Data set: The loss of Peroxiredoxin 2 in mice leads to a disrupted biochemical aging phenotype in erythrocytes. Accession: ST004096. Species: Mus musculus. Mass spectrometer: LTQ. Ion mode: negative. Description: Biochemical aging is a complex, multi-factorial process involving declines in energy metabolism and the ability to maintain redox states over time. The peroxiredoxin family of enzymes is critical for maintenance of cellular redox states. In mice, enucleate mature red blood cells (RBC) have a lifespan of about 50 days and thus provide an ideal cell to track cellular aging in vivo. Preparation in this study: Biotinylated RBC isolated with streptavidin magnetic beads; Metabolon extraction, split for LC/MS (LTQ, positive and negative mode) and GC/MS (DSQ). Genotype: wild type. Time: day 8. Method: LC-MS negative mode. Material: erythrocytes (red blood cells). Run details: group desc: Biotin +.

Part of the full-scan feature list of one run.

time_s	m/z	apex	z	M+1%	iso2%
388	449.0	1.1e3	-	-	-
388	487.6	9.6e2	-	-	-
389	371.7	1.3e3	-	-	-
389	325.4	1.3e3	-	-	-
389	262.2	1.2e3	-	-	-
389	389.1	1.2e3	-	-	-
389	500.6	1.1e3	-	-	-
389	496.8	1.0e3	-	-	-
389	290.6	9.6e2	-	-	-
389	392.8	1.4e3	-	-	-
389	264.3	1.2e3	-	-	-
389	519.4	1.1e3	-	-	-
389	461.8	1.1e3	-	-	-
389	539.2	1.0e3	-	-	-
390	212.2	3.4e3	-	-	-
390	303.4	1.8e3	-	-	-
390	356.2	1.4e3	-	-	-
390	357.0	1.1e3	-	-	-
390	601.6	1.1e3	-	-	-
390	345.8	9.5e2	-	-	-
391	248.3	1.7e3	-	-	-
391	424.2	1.3e3	-	-	-
391	579.2	1.1e3	-	-	-
391	757.3	1.0e3	-	-	-
391	333.8	2.3e3	-	-	-
391	296.5	1.7e3	-	-	-
391	226.1	1.4e3	-	-	-
391	512.9	1.1e3	-	-	-
391	411.4	1.0e3	-	-	-
391	598.7	1.0e3	-	-	-
392	585.0	1.4e3	-	-	-
392	262.7	1.2e3	-	-	-
393	446.0	1.5e3	-	-	-
393	352.2	1.5e3	-	-	-
393	565.7	1.1e3	-	-	-
393	417.1	1.1e3	-	-	-
393	430.8	1.1e3	-	-	-
393	324.6	1.0e3	-	-	-
393	315.7	2.2e3	-	-	-
393	267.4	1.8e3	-	-	-
